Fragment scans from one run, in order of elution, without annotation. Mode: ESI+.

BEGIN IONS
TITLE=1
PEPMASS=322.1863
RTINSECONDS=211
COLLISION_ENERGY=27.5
97.0083 100
80.9486 99
187.0970 58
263.9414 52
128.9540 44
310.0970 43
97.0054 41
318.2709 37
114.9095 34
86.0599 33
52.0822 33
92.9075 33
107.9672 32
115.0761 31
79.9017 29
51.0654 28
END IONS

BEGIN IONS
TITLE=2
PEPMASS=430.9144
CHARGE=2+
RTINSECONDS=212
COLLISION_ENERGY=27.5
158.9643 100
226.9518 79
90.9773 65
65.9847 34
80.9485 17
294.8783 17
97.0072 15
65.9867 13
311.2947 8
164.9207 8
76.8145 4
87.4146 4
420.3096 4
463.8773 4
459.9819 4
81.0157 4
184.5437 4
END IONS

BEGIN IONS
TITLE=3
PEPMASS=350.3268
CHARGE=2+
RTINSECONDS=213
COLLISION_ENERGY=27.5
151.0968 100
65.9367 43
89.0604 43
164.9207 24
71.0863 16
85.1018 14
97.0064 12
57.0707 12
90.9773 10
133.0861 7
80.9485 7
59.0500 6
222.8801 6
224.8763 6
304.2620 5
END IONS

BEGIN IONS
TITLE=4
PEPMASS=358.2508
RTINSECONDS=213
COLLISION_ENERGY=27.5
164.9207 100
91.0548 93
65.8995 73
215.0834 71
149.0235 61
222.8790 43
65.8975 38
97.0084 27
275.1408 27
246.9279 16
232.9078 13
358.2463 13
176.2072 11
191.0697 11
78.9210 10
80.9486 10
96.9224 10
52.9592 9
175.0163 9
END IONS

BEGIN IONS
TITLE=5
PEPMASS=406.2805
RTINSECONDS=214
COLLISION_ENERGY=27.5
360.3247 100
164.9208 96
222.8794 83
185.0812 72
82.9456 59
80.9485 58
97.0062 40
90.9773 22
75.9599 21
321.0011 20
97.0089 19
58.9489 19
64.0617 18
100.9777 18
274.2375 17
50.9309 16
END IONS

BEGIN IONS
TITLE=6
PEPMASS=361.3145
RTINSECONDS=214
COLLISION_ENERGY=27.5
129.0186 100
185.0813 49
164.9209 25
224.8761 17
97.0063 13
157.0132 10
97.0092 8
80.9486 8
252.3159 5
104.9467 5
354.1898 5
153.0931 4
61.9264 4
END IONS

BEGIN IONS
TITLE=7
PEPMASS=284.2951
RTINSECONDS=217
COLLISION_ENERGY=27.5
284.2953 100
164.9207 21
80.9486 19
90.9773 5
147.9983 4
97.0091 3
97.0059 3
96.0892 2
58.9873 2
95.0861 2
98.9847 1
63.0002 1
62.8877 1
END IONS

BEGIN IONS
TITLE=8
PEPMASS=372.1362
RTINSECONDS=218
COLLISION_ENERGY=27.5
97.0065 100
98.9848 92
90.9773 74
82.9456 71
327.0784 59
80.9485 50
107.9674 37
174.9926 29
239.2650 28
164.9212 27
184.2244 26
168.8140 23
113.0686 22
END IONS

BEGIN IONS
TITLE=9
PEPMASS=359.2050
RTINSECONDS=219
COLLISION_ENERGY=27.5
164.9207 100
222.8793 56
97.0083 20
80.9486 15
232.9084 13
91.0550 9
96.9226 9
149.0238 7
92.0583 6
190.0574 6
88.9309 6
120.9029 6
END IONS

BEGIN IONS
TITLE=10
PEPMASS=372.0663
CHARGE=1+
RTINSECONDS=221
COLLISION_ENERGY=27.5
66.0370 100
66.0350 57
90.9773 38
98.9847 37
174.9926 29
97.0055 26
97.0086 26
251.0012 19
327.0790 19
164.9210 18
82.9458 14
END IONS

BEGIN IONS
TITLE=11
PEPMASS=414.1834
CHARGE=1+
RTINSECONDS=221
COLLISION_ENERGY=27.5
327.0782 100
90.9773 65
80.9485 58
97.0089 56
88.1128 31
82.9455 30
320.2961 24
213.2098 22
END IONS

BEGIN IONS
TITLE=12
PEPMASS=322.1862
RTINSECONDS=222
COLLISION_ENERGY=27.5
187.0969 100
80.9484 75
97.0087 66
97.0059 61
107.9674 59
90.9774 51
147.9412 45
157.0502 45
58.9532 42
253.9886 41
124.0878 40
181.9537 36
175.8980 35
END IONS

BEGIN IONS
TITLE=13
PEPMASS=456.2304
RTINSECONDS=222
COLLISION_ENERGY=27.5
97.0072 100
369.1248 88
411.1722 87
80.9485 63
164.9210 62
222.8796 40
149.0844 36
50.0021 33
246.0439 33
202.8661 33
50.0609 32
65.9545 31
248.7248 28
END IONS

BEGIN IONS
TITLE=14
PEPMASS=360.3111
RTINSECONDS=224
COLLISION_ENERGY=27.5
164.9209 100
224.8762 60
97.0088 49
80.9485 36
97.0054 32
90.9771 23
107.9674 23
354.6692 17
205.9139 16
123.1593 16
127.0433 15
166.9168 15
123.0609 15
118.1613 14
53.9817 14
112.9973 14
126.1644 14
141.9790 14
END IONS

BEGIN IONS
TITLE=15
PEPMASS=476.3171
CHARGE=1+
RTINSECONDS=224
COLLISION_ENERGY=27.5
476.3168 100
222.8795 5
164.9208 5
97.0054 5
97.0089 5
80.9486 4
52.9240 4
90.9773 3
252.2876 2
87.1077 2
END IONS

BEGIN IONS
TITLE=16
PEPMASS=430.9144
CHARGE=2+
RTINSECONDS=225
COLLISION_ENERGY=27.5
158.9643 100
226.9518 83
90.9773 70
66.3482 33
80.9486 20
294.8793 11
311.2946 8
164.9208 8
97.0061 6
682.6557 5
365.9973 5
150.9196 4
472.9383 4
END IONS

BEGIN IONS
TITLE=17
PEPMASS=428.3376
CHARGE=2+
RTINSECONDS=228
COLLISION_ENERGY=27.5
66.2699 100
164.9208 97
71.0863 67
80.9486 65
87.0447 61
66.2679 57
97.0073 53
224.8767 47
85.1019 32
221.1171 31
369.1254 31
327.0794 27
747.5849 25
309.2803 23
107.9677 21
127.1482 21
757.7905 21
102.1283 20
96.9222 20
314.6102 20
812.8454 20
90.9774 19
93.2707 19
156.5760 18
222.8789 18
330.4983 18
97.5057 17
60.3516 17
196.7388 17
161.0063 16
115.0735 16
END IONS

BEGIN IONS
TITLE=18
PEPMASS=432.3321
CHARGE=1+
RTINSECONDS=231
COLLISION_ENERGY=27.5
65.9079 100
97.0070 40
65.9096 18
65.9109 17
65.9058 14
306.8530 12
90.9772 11
85.9323 8
77.0366 8
62.8934 8
264.1397 8
51.9921 8
381.7060 8
62.8886 8
231.9085 8
END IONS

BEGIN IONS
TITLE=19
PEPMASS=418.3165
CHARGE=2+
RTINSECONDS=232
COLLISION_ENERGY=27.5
65.8979 100
65.9000 46
164.9207 34
97.0058 29
90.9773 27
233.1539 17
782.8442 17
234.1572 16
663.5718 16
80.9485 15
282.8354 15
289.9298 15
485.7802 14
81.8176 14
224.8758 13
574.6652 13
250.7477 13
277.1493 13
559.1266 12
109.0976 12
273.1366 12
477.3155 12
344.3064 12
128.2045 12
320.2990 12
771.6596 12
294.9448 11
693.5172 11
78.4702 11
117.5340 11
296.2438 10
111.7306 10
96.7792 10
69.9084 10
106.5265 10
62.3523 10
END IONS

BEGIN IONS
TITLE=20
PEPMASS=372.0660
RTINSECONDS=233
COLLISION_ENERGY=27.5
97.0081 100
327.0806 61
90.9773 48
82.9456 47
147.0653 30
65.9165 29
70.9542 28
174.9924 28
289.7224 28
345.7651 27
141.8869 24
END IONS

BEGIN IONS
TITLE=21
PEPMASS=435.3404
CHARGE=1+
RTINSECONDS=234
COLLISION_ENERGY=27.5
89.0602 100
97.0085 74
90.9773 59
164.9206 52
163.1332 41
80.9484 39
345.1208 32
102.0919 32
382.0176 32
376.2310 32
305.3685 31
98.0693 30
97.0058 29
391.7479 29
95.0560 28
104.8546 27
174.2088 27
END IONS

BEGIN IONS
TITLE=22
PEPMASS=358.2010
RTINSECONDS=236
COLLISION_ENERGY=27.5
66.0219 100
215.0835 60
91.0549 49
97.0071 35
164.9207 32
149.0235 28
275.1414 20
66.0201 19
222.8792 16
331.2019 15
90.9775 12
120.8916 9
85.8639 9
END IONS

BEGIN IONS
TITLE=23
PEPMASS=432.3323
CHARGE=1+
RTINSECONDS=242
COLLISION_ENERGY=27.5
65.8976 100
65.8956 81
97.0068 57
158.9645 20
288.1516 18
220.8464 15
175.0471 14
307.1417 14
179.9067 14
241.0963 13
57.9376 13
END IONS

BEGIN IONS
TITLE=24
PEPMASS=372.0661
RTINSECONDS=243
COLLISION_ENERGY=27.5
174.9925 100
98.9846 94
97.0057 92
327.0788 70
107.9674 63
117.9935 54
365.7030 53
82.9455 45
85.9081 42
364.0344 42
192.9297 38
75.1046 37
END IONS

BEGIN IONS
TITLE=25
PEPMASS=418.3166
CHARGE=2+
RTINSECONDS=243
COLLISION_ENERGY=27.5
65.8846 100
65.8826 79
164.9208 47
97.0061 25
224.8761 24
232.9086 24
222.8795 18
556.5099 17
90.9773 17
407.0856 16
708.0572 16
282.8354 16
531.4055 16
105.6169 15
144.1426 15
465.3358 15
80.9487 15
562.9093 15
346.2242 15
459.2980 15
119.6689 14
370.9758 14
294.3806 14
88.7984 14
364.1624 14
364.0270 14
239.8750 13
65.0683 13
217.9466 13
71.0861 13
END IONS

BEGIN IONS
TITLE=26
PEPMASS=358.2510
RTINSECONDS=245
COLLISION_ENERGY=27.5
91.0548 100
215.0833 64
164.9209 63
149.0237 51
222.8795 32
97.0074 30
275.1410 24
232.9085 24
246.1208 23
121.0289 21
159.0211 20
90.9772 17
331.2039 17
302.1826 16
289.9297 14
271.1463 14
175.0161 13
164.8745 13
240.7682 11
265.8514 11
216.7798 11
331.7836 11
END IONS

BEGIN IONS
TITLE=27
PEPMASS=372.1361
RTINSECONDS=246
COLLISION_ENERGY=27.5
97.0068 100
98.9848 89
174.9923 64
327.0783 62
90.9772 49
91.0580 39
80.9484 31
107.9673 31
250.9593 30
82.9455 30
286.0104 29
280.9690 28
55.0301 27
164.9214 27
83.9842 26
END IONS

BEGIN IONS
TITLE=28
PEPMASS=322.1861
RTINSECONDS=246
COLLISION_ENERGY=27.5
97.0072 100
187.0968 94
80.9486 62
157.0500 56
151.0969 43
128.9540 42
160.0682 40
57.0709 39
154.9690 35
231.7356 35
254.7258 34
90.9580 33
192.1038 33
209.9139 32
73.9627 31
53.9258 29
END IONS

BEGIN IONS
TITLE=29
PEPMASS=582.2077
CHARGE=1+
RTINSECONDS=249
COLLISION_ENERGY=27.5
97.0071 100
223.0640 58
507.7734 43
194.1648 42
205.8762 41
376.3901 41
152.8690 41
116.9549 40
180.0781 40
95.0431 36
END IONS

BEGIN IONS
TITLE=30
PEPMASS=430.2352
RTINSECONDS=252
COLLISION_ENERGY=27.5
389.2095 100
311.2949 64
65.9999 61
90.9773 35
158.9645 26
80.9485 18
97.0080 18
226.9519 11
82.9456 11
164.9206 8
320.8566 6
214.2409 5
149.9925 5
212.8073 5
145.8706 5
53.9536 5
END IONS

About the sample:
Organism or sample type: Homo sapiens
Instrument: Thermo Q Exactive Orbitrap
Preparation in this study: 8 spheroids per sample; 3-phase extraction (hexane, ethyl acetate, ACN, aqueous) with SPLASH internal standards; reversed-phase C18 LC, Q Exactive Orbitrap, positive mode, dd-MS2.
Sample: strain: TERT-hWA; time: day 12; material: Adipocyte spheroids; method: hexane phase; reversed phase C18; positive mode; treatment: adipogenic differentiation cocktail; extract: hexane phase
Data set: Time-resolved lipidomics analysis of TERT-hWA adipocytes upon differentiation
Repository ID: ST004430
